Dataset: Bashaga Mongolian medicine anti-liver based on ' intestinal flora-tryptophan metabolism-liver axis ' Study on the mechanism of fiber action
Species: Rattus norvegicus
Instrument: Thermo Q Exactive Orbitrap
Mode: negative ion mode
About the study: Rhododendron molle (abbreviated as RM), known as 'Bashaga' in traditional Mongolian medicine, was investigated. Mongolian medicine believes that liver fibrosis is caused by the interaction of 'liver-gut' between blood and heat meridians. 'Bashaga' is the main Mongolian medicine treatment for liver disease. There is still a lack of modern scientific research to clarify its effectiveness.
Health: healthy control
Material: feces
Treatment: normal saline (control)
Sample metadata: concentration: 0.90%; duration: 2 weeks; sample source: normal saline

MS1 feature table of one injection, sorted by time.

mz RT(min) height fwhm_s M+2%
197.8024 7.84 2.0e4 22 -
561.3278 7.88 4.7e5 9 -
373.2386 7.88 3.8e5 7 -
405.3011 7.88 2.9e5 13 -
265.2173 7.88 2.4e5 17 -
247.1702 7.88 2.1e5 7 -
365.2308 7.88 1.8e5 9 -
493.3022 7.88 1.5e5 17 -
136.9087 7.88 1.3e5 115 -
526.3521 7.88 1.2e5 7 -
244.8966 7.88 1.2e5 80 -
339.2540 7.88 1.1e5 9 -
454.0539 7.88 1.0e5 7 -
442.1659 7.88 6.5e4 11 -
621.4367 7.88 6.1e4 28 -
593.3150 7.88 5.6e4 11 -
405.2646 7.88 4.7e4 9 -
492.1088 7.88 3.5e4 20 -
363.8761 7.88 3.0e4 63 -
168.8823 7.88 1.9e4 17 -
557.2732 7.92 7.5e4 13 -
263.8662 7.92 3.3e4 22 -
471.3481 7.95 3.8e5 9 -
157.8620 7.95 1.4e5 83 -
655.4790 7.95 1.1e5 41 -
399.2544 7.95 1.1e5 9 -
463.3433 7.95 9.0e4 15 -
567.3297 7.95 6.0e4 9 -
417.9165 7.95 5.2e4 50 -
443.3166 7.95 4.8e4 22 -
291.1603 7.95 2.9e4 24 -
453.3009 7.99 4.8e5 7 -
147.9380 7.99 5.0e4 72 -
191.9313 7.99 4.9e4 26 -
509.2932 7.99 3.8e4 54 -
244.9030 7.99 2.7e4 24 -
484.7897 7.99 1.4e4 13 -
375.2544 8.03 2.6e5 9 -
536.1322 8.03 2.6e5 7 -
538.1290 8.03 2.4e5 13 -
566.2186 8.03 1.3e5 13 -
331.2314 8.03 1.1e5 11 -
534.2811 8.03 9.3e4 13 -
623.4527 8.03 8.5e4 28 -
504.3100 8.03 8.2e4 13 -
457.2964 8.03 7.8e4 11 -
337.8614 8.03 4.4e4 44 -
455.3171 8.06 1.8e5 9 -
429.3008 8.06 1.5e5 13 -
473.3273 8.06 1.4e5 13 -
460.0824 8.06 1.3e5 22 -
548.3387 8.06 9.3e4 7 -
485.3271 8.06 7.7e4 17 -
439.1422 8.06 6.8e4 9 -
456.0510 8.06 6.5e4 15 -
541.3196 8.06 4.9e4 15 -
462.0794 8.06 4.7e4 17 -
577.0782 8.06 4.6e4 11 -
459.0892 8.06 3.4e4 13 -
223.9115 8.06 3.3e4 13 -
174.9327 8.06 2.8e4 30 -
135.9009 8.06 2.7e4 57 -
455.2419 8.10 3.7e5 13 -
461.3638 8.10 7.1e4 17 -
365.2367 8.10 6.3e4 9 -
459.1563 8.10 5.5e4 20 -
144.8719 8.10 4.1e4 37 -
404.8463 8.10 4.0e4 54 -
567.3535 8.13 3.3e5 11 -
281.1581 8.13 2.8e5 9 -
601.4111 8.13 2.1e5 9 -
234.8554 8.13 1.3e5 93 -
439.2854 8.13 9.3e4 7 -
513.2528 8.13 8.8e4 9 -
498.2908 8.13 6.5e4 13 -
596.1930 8.13 5.7e4 9 -
433.2960 8.13 5.2e4 28 -
481.2600 8.13 5.0e4 15 -
489.3221 8.13 3.9e4 22 -
223.8391 8.13 3.1e4 15 -
200.8048 8.13 2.6e4 39 -
477.3585 8.17 1.2e5 11 -
246.8952 8.17 8.3e4 94 -
277.1445 8.17 7.2e4 7 -
459.3121 8.17 6.0e4 13 -
145.9407 8.17 4.5e4 59 -
187.9280 8.17 4.5e4 52 -
420.8410 8.17 4.4e4 52 -
116.0242 8.17 3.1e4 26 -
524.3680 8.17 2.7e4 20 -
595.2369 8.21 4.0e5 9 32
475.3276 8.21 2.8e5 7 -
231.9313 8.21 2.1e5 329 -
608.1884 8.21 1.9e5 9 -
622.2555 8.21 1.4e5 9 -
631.2131 8.21 1.3e5 9 -
295.7362 8.21 1.2e5 54 -
297.7332 8.21 1.2e5 54 -
329.2157 8.21 1.1e5 22 -
337.2388 8.21 1.0e5 9 -
299.7304 8.21 7.9e4 30 -
499.3641 8.21 7.3e4 11 -
569.4062 8.21 4.9e4 17 -
471.3139 8.21 4.0e4 13 -
243.8863 8.21 3.7e4 72 -
243.7904 8.21 3.5e4 20 -
278.8533 8.21 3.4e4 22 -
233.8557 8.21 2.6e4 28 -
180.8988 8.24 1.8e5 191 -
401.2697 8.24 1.5e5 7 -
499.2684 8.24 1.0e5 11 -
576.2029 8.24 6.5e4 9 -
494.7896 8.24 6.3e4 61 -
544.2654 8.24 4.8e4 9 -
495.2785 8.24 4.7e4 20 -
247.8988 8.24 4.7e4 89 -
340.8546 8.24 4.5e4 59 -
492.7713 8.24 4.0e4 50 -
506.3566 8.24 4.0e4 17 -
171.8652 8.24 3.6e4 46 -
236.8525 8.24 3.5e4 20 -
553.3735 8.24 3.4e4 11 -
224.9207 8.24 3.4e4 52 -
335.8622 8.24 3.3e4 59 -
344.8646 8.24 2.9e4 15 -
129.0546 8.24 2.8e4 20 -
190.9235 8.24 1.9e4 33 -
191.9277 8.24 1.8e4 13 -
610.3382 8.28 3.0e5 11 -
521.2941 8.28 2.4e5 11 -
627.3288 8.28 9.6e4 13 -
362.7837 8.28 5.3e4 61 -
600.3091 8.28 4.9e4 9 -
326.8467 8.28 3.9e4 72 -
116.9229 8.28 3.8e4 26 -
476.7762 8.28 3.3e4 76 -
131.0702 8.28 3.2e4 15 -
102.9319 8.28 3.0e4 28 -
409.2959 8.28 2.9e4 15 -
537.2892 8.28 2.8e4 13 -
361.2750 8.32 2.2e5 9 -
225.8969 8.32 1.6e5 78 -
797.5569 8.32 1.2e5 7 -
445.3324 8.32 1.1e5 11 -
363.2214 8.32 7.2e4 15 -
245.9031 8.32 6.8e4 109 -
457.2479 8.32 6.2e4 15 -
586.3149 8.32 4.5e4 13 -
214.8917 8.32 4.4e4 24 -
428.8710 8.32 3.3e4 17 -
241.9105 8.32 2.9e4 15 -
430.7710 8.32 2.2e4 15 -
595.2889 8.35 4.8e5 13 -
217.8651 8.35 2.6e5 35 -
674.3364 8.35 2.4e5 11 -
127.8691 8.35 2.1e5 48 -
243.1963 8.35 1.7e5 9 -
625.4685 8.35 1.4e5 20 -
257.2121 8.35 1.3e5 11 -
209.8333 8.35 1.3e5 80 -
447.3115 8.35 7.5e4 11 -
505.3538 8.35 7.3e4 50 -
227.8940 8.35 7.2e4 41 -
269.9065 8.35 6.6e4 72 -
389.2702 8.35 6.5e4 7 -
219.8623 8.35 4.3e4 76 -
144.8720 8.35 3.4e4 13 -
158.8457 8.35 3.1e4 39 -
508.3724 8.35 2.9e4 24 -
484.7892 8.35 2.7e4 13 -
336.8588 8.39 3.8e5 120 -
507.3174 8.39 3.6e5 15 -
259.8776 8.39 1.2e5 87 -
525.3218 8.39 1.0e5 9 -
598.2994 8.39 6.2e4 11 -
261.8747 8.39 4.8e4 83 -
445.2956 8.39 3.8e4 15 -
173.8624 8.39 3.2e4 11 -
165.9283 8.39 2.9e4 22 -
299.9190 8.39 2.9e4 35 -
244.9032 8.39 2.4e4 9 -
540.8212 8.39 2.4e4 33 -
223.9116 8.39 2.1e4 13 -
349.2748 8.43 4.4e5 7 -
207.8362 8.43 3.6e5 85 -
125.8720 8.43 3.2e5 80 -
450.2686 8.43 2.4e5 7 -
545.3327 8.43 2.1e5 9 -
163.8460 8.43 1.1e5 83 -
471.3483 8.43 7.9e4 11 -
244.8844 8.43 5.5e4 59 -
441.2682 8.43 5.0e4 9 -
231.8824 8.43 3.8e4 30 -
206.8240 8.43 3.8e4 30 -
201.8584 8.43 3.1e4 22 -
118.9257 8.46 1.7e5 67 -
502.1352 8.46 1.4e5 9 -
450.2989 8.46 1.3e5 9 -
527.3041 8.46 1.1e5 24 -
470.3122 8.46 6.0e4 9 -
305.1759 8.46 5.6e4 22 -
142.8748 8.46 5.2e4 80 -
525.3795 8.46 3.8e4 28 -
206.8603 8.46 3.3e4 22 -
265.8510 8.46 3.1e4 26 -
529.3206 8.46 3.1e4 9 -
102.9322 8.46 2.9e4 20 -
298.1566 8.46 2.5e4 13 -
172.8627 8.46 2.5e4 24 -
328.9039 8.46 2.4e4 9 -
188.9413 8.46 1.4e4 28 -
265.1810 8.50 4.6e5 11 -
533.2579 8.50 2.5e5 11 -
433.2958 8.50 1.8e5 9 -
554.3185 8.50 1.5e5 11 -
338.8590 8.50 1.2e5 167 -
246.8639 8.50 8.0e4 48 -
465.3043 8.50 7.2e4 117 -
491.3220 8.50 6.3e4 11 -
455.3170 8.50 4.7e4 20 -
624.4556 8.50 4.1e4 76 -
467.2411 8.50 3.7e4 11 -
202.9058 8.50 2.8e4 22 -
200.8049 8.50 1.4e4 11 -
205.8391 8.53 3.8e5 91 -
215.8680 8.53 3.4e5 78 -
116.9197 8.53 3.1e5 52 -
339.2540 8.53 2.9e5 9 -
431.3165 8.53 2.5e5 13 -
328.0985 8.53 2.4e5 9 -
252.9162 8.53 9.3e4 48 -
389.9216 8.53 5.9e4 48 -
129.8661 8.53 4.7e4 44 -
187.8727 8.53 4.1e4 20 -
165.8431 8.53 3.7e4 41 -
375.8315 8.53 3.5e4 22 -
160.9345 8.53 2.9e4 15 -
364.7839 8.53 2.5e4 15 -
232.8584 8.57 2.3e5 80 -
257.2122 8.57 1.9e5 9 -
242.8873 8.57 1.7e5 50 -
161.8489 8.57 1.3e5 48 -
371.2440 8.57 7.9e4 6 -
721.5249 8.57 6.3e4 22 -
493.2633 8.57 6.0e4 24 -
535.3096 8.57 5.5e4 13 -
355.8493 8.57 4.8e4 11 -
257.8565 8.57 3.2e4 22 -
294.8307 8.57 3.2e4 24 -
384.7664 8.57 2.9e4 17 -
446.0887 8.61 4.1e5 6 -
463.0790 8.61 3.7e5 6 -
477.3586 8.61 2.4e5 9 -
401.0907 8.61 2.1e5 6 -
430.0245 8.61 2.1e5 6 -
456.0696 8.61 1.6e5 9 -
458.0665 8.61 1.4e5 6 -
395.1530 8.61 8.7e4 9 -
116.9229 8.61 4.8e4 35 -
473.3637 8.61 3.3e4 13 -
129.0124 8.61 2.4e4 28 -
347.1716 8.64 2.4e5 9 -
469.2574 8.64 1.5e5 24 -
271.2279 8.64 1.0e5 9 -
457.2477 8.64 8.3e4 11 -
410.2526 8.64 5.7e4 13 -
474.8345 8.64 3.1e4 15 -
421.2962 8.68 4.8e5 9 -
475.2158 8.68 4.6e5 7 -
399.1842 8.68 4.6e5 9 -
375.2905 8.68 3.9e5 9 -
504.2187 8.68 3.1e5 7 -
560.1925 8.68 3.1e5 7 -
555.3440 8.68 2.3e5 7 -
367.2467 8.68 2.0e5 9 -
382.1819 8.68 2.0e5 7 -
523.2215 8.68 1.9e5 7 -
647.3620 8.68 1.4e5 13 -
177.8439 8.68 1.1e5 9 -
179.8410 8.68 9.8e4 13 -
546.1613 8.68 9.3e4 9 -
356.0474 8.68 7.7e4 28 -
134.8956 8.68 7.2e4 13 -
497.2930 8.68 7.0e4 15 -
492.1092 8.68 6.5e4 11 -
347.2593 8.68 6.0e4 20 -
596.2135 8.68 5.8e4 9 -
499.3097 8.68 5.5e4 13 -
564.2027 8.68 5.0e4 9 -
511.2683 8.68 3.4e4 15 -
728.4868 8.68 2.7e4 41 -
295.2278 8.71 2.4e5 11 -
459.3120 8.71 2.1e5 9 -
118.9257 8.71 1.7e5 15 -
601.4108 8.71 1.1e5 11 -
459.3480 8.71 7.1e4 9 -
499.2689 8.71 4.1e4 11 -
539.3045 8.71 3.6e4 15 -
543.3695 8.75 3.4e5 9 -
311.2017 8.75 1.3e5 7 -
249.1494 8.75 9.9e4 9 -
337.1999 8.75 9.3e4 7 -
593.3696 8.75 3.1e4 11 -
218.8532 8.75 1.4e4 13 -
250.1448 8.79 2.8e5 6 -
434.3356 8.79 1.2e5 15 -
387.2910 8.79 6.8e4 15 -
442.1899 8.79 6.3e4 15 -
501.3201 8.79 6.2e4 15 -
449.3272 8.79 4.2e4 17 -
797.5566 8.79 2.8e4 9 -
116.9613 8.79 2.5e4 37 -
479.3381 8.82 2.4e5 20 -
580.3338 8.82 2.1e5 11 -
461.3274 8.82 2.0e5 9 -
553.3150 8.82 8.2e4 9 -
484.1619 8.86 4.7e5 13 -
382.1818 8.86 4.3e5 9 -
451.1431 8.86 3.6e5 11 -
418.1586 8.86 3.6e5 11 -
537.3198 8.86 3.3e5 41 -
434.1528 8.86 3.1e5 13 -
433.2958 8.86 3.0e5 13 -
499.1093 8.86 3.0e5 9 -
467.1719 8.86 2.8e5 9 -
491.3379 8.86 2.8e5 9 -
428.1870 8.86 2.7e5 6 -
545.1144 8.86 2.4e5 13 -
435.2341 8.86 2.3e5 13 -
447.1899 8.86 2.1e5 13 -
444.1815 8.86 1.9e5 13 -
440.1874 8.86 1.2e5 13 -
562.1040 8.86 1.2e5 13 -
453.1395 8.86 1.2e5 13 -
461.1722 8.86 1.1e5 13 -
428.1178 8.86 1.1e5 11 -
451.3280 8.86 1.0e5 9 -
557.3150 8.86 9.1e4 9 -
436.1495 8.86 8.9e4 13 -
420.1552 8.86 8.7e4 13 -
422.1288 8.86 8.4e4 11 -
515.1773 8.86 7.8e4 9 -
571.2891 8.86 7.2e4 11 -
533.3848 8.86 6.4e4 24 -
195.1384 8.86 5.1e4 26 -
549.3201 8.86 3.9e4 32 -
513.3210 8.86 2.5e4 13 -
130.0400 8.86 1.7e4 22 -
344.8646 8.86 1.5e4 22 -
543.2786 8.89 3.9e5 6 -
132.8991 8.89 3.8e5 9 -
218.8761 8.89 3.7e5 11 -
137.8907 8.89 2.9e5 11 -
481.1700 8.89 2.9e5 9 -
118.9257 8.89 2.2e5 19 -
150.8885 8.89 2.2e5 9 -
443.3168 8.89 2.1e5 9 -
445.3326 8.89 1.9e5 15 -
213.8827 8.89 1.9e5 11 -
515.3376 8.89 1.7e5 6 -
602.1998 8.89 1.6e5 9 -
118.8985 8.89 1.5e5 15 -
220.8726 8.89 1.4e5 11 -
471.3479 8.89 1.4e5 9 -
126.8798 8.89 1.1e5 30 -
148.9691 8.89 1.1e5 11 -
457.2961 8.89 1.1e5 15 -
228.9044 8.89 1.0e5 13 -
209.9486 8.89 8.0e4 11 -
329.0281 8.89 8.0e4 13 -
155.8961 8.89 7.2e4 9 -
301.0334 8.89 5.3e4 11 -
172.8670 8.89 5.1e4 33 -
171.9096 8.89 4.7e4 19 -
186.8634 8.89 4.6e4 9 -
157.9304 8.89 3.9e4 15 -
188.8608 8.89 2.5e4 17 -
631.2137 8.93 4.3e5 9 -
633.2107 8.93 2.9e5 9 -
572.2108 8.93 2.7e5 9 -
622.2557 8.93 2.5e5 9 -
182.9186 8.93 2.1e5 13 -
226.9088 8.93 2.0e5 32 -
719.5327 8.93 1.7e5 9 -
588.2750 8.93 1.7e5 7 -
258.9158 8.93 1.5e5 152 -
136.8621 8.93 1.5e5 169 -
507.3690 8.93 1.3e5 32 -
244.8967 8.93 1.1e5 19 -
472.8336 8.93 9.4e4 141 -
328.0525 8.93 7.5e4 13 -
120.8956 8.93 7.4e4 11 -
249.8919 8.93 7.2e4 17 -
178.8425 8.93 7.1e4 15 -
209.0663 8.93 7.1e4 13 -
170.8866 8.93 6.4e4 13 -
197.9058 8.93 5.8e4 22 -
147.9619 8.93 5.7e4 13 -
152.9205 8.93 4.1e4 13 -
121.9429 8.93 1.9e4 30 -
